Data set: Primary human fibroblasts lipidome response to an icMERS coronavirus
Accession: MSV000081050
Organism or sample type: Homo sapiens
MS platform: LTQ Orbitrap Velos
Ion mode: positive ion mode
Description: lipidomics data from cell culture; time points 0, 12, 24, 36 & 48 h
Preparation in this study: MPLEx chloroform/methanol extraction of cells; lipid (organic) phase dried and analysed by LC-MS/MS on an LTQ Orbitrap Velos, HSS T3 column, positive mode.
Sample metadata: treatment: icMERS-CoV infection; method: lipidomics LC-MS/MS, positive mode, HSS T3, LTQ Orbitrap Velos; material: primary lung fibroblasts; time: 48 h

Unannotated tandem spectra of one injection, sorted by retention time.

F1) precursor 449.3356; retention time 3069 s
m/z (Th)	Int.
431.4851	1000
291.2280	721
290.1792	669
141.1008	527
142.0854	406
433.0534	331
309.2305	299
85.0616	258
289.0534	215
99.0550	174
100.1162	143
143.1033	131
149.1300	96
307.7762	79
137.1751	68
123.0583	67
86.0424	64
377.4034	46

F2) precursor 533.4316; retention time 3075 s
m/z (Th)	Int.
515.4803	1000
475.4404	156
473.5386	154
516.5181	138
525.0892	85
392.1986	48
153.0814	42
487.6823	42
347.3832	40

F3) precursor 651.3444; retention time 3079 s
m/z (Th)	Int.
634.3077	1000
295.2902	887
322.0269	436
277.2478	115
633.1102	60

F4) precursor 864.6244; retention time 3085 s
m/z (Th)	Int.
679.7708	1000
806.7878	451
805.7706	209
846.6608	102
681.6600	62
184.1252	61
847.6434	60
651.6406	48
779.8221	47
855.8029	41

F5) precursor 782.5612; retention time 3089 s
m/z (Th)	Int.
183.9756	1000
184.9767	182
723.6730	133
185.9907	41

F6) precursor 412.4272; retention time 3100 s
m/z (Th)	Int.
301.1415	1000
366.4102	538
370.3680	420
394.4058	305
300.3265	224
189.0163	221
171.0055	118
324.3620	79
95.0852	55
326.3773	49

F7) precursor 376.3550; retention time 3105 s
m/z (Th)	Int.
358.3289	1000
359.4195	639
340.3853	160
293.2074	128
360.6939	114
159.0918	107
316.3402	104
345.2030	103
209.1533	97
248.7652	93
318.2792	92
286.2763	86
95.0698	84
313.2015	81
184.0328	78
191.1431	76
332.2545	73
222.2071	72

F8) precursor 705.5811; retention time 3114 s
m/z (Th)	Int.
183.9981	1000
184.9943	267
687.6956	117
185.9799	78
686.6707	61

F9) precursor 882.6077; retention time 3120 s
m/z (Th)	Int.
824.8041	1000
184.0462	653
795.5231	615
822.6507	422
864.7103	325
283.2947	252
552.4095	233
605.8920	231
630.1503	229
414.4781	200
807.8346	164
835.8335	146
593.6032	145
529.5576	144
836.9830	137
308.1340	132
613.7925	120
699.7952	116

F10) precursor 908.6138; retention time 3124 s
m/z (Th)	Int.
340.3530	1000
286.9860	947
850.7635	710
849.6923	316
890.9352	289
390.1123	226
389.1324	204
891.6476	199
645.7097	188
625.4320	156
848.6350	133
465.3022	128
722.5180	119
463.5226	109
683.7907	97
609.8698	82
724.0169	82
607.8267	81

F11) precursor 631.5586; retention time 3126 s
m/z (Th)	Int.
342.3383	1000
343.3195	571
341.3361	515
613.7442	89
272.2044	58
614.7017	51

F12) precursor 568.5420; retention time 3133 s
m/z (Th)	Int.
550.5933	1000
551.5201	858
523.6031	504
533.7805	401
512.4619	386
522.6007	231
505.6673	183
549.6421	182
532.6951	135
508.5528	99
428.2882	96
511.4700	95
330.9449	93
476.4958	93
448.1997	91
269.2997	86
480.3789	86
539.1140	80

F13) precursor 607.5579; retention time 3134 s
m/z (Th)	Int.
266.2701	1000
265.2227	968
267.2592	599
268.2745	289
589.5195	266
247.2146	249
532.6257	217
248.2859	207
322.3056	190
533.6321	180
551.5555	155
150.0967	128
135.0475	114
165.1048	101
269.2264	96
151.0996	72
163.1098	69
137.1274	67

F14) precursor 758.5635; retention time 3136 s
m/z (Th)	Int.
184.0117	1000
682.6192	411
700.6344	319
184.9979	224
185.9762	76
520.6198	45
538.6348	41

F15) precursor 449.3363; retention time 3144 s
m/z (Th)	Int.
431.4835	1000
291.1749	997
142.0937	649
141.0984	608
290.2199	583
289.1655	427
309.2532	296
99.0577	236
413.5075	215
308.1663	211
432.4925	177
86.0791	165
307.2868	154
433.3024	121
143.1420	108
100.1156	105
295.3401	101
281.2238	99

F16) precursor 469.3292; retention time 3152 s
m/z (Th)	Int.
451.4655	1000
452.4324	873
329.2132	662
450.5264	217
409.4244	167
330.2958	114
408.4736	95
369.4467	90
433.4933	85
217.1475	82
461.3886	82
424.4308	67
411.4351	66
189.2005	56
171.0621	56
343.3277	55
403.6602	52
317.2666	49

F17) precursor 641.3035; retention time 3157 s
m/z (Th)	Int.
624.1971	1000
267.2303	776
339.9873	372
249.1909	54

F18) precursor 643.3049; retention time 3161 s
m/z (Th)	Int.
626.3425	1000
267.2696	459
342.1347	239
269.2617	174
625.0947	136
268.2719	127
341.1868	91
359.3770	74
340.1625	71

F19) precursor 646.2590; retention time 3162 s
m/z (Th)	Int.
628.6801	1000
629.5101	835
364.3692	406
627.4919	379
360.3460	287
341.3996	272
588.6183	260
343.3022	212
361.3546	198
269.2425	185
270.2588	183
318.2327	182
311.2705	174
570.6274	174
308.1283	164
609.8060	152
590.5296	149
268.2444	145

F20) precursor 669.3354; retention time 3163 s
m/z (Th)	Int.
545.5269	1000
523.5976	183
544.6591	151
651.6146	87

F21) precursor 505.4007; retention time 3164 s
m/z (Th)	Int.
487.4624	1000
488.5200	179
449.4287	137
469.5074	126
447.3019	98
445.5262	92
393.3955	78
429.3516	57
364.3632	56
407.6654	55
417.4478	51
229.0881	49
265.2460	49
231.1374	48
361.4129	45
151.0250	41
163.0392	41
403.2608	40

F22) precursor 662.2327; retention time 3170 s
m/z (Th)	Int.
184.0736	1000
550.3231	87
549.7167	78
345.0990	65
588.0767	61
160.1156	59
174.0937	58
336.0617	57
102.8592	55
263.0630	52
129.0728	49

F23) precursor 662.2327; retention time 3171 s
m/z (Th)	Int.
644.6136	1000
605.5945	516
606.4733	512
521.5646	356
643.8411	336
184.1018	326
604.6171	270
650.0535	185
645.6310	183
626.7315	144
550.3877	140
602.7560	139
394.3640	95
601.8794	91
401.0891	87
461.5278	76
555.8783	73
307.3617	70

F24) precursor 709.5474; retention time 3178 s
m/z (Th)	Int.
184.0737	1000
185.0772	358
186.0781	307
125.0001	70
187.0816	42

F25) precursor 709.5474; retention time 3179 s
m/z (Th)	Int.
183.9853	1000
184.9860	355
185.9885	245

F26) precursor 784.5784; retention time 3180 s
m/z (Th)	Int.
183.9838	1000
184.9910	190
643.7074	131
261.9984	62
186.0182	53

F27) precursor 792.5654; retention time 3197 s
m/z (Th)	Int.
607.5577	1000
184.0737	779
606.5540	183
609.4854	138
605.5513	125
651.5267	117
146.9820	91
733.4785	74
185.0770	72
694.4772	59

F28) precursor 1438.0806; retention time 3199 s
m/z (Th)	Int.
732.6298	1000
706.6605	656
915.7137	342
705.8232	239
733.6066	127
746.6818	120
916.7399	112
720.6636	85
1379.1027	44
889.7052	43

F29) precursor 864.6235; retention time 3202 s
m/z (Th)	Int.
733.6832	1000
679.6326	445
732.6642	181
806.7435	88
805.9756	41

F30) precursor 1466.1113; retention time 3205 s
m/z (Th)	Int.
733.6655	1000
732.6707	660
734.6591	503
747.6816	126
746.6798	78
748.7053	75
916.7024	60
1407.1934	57
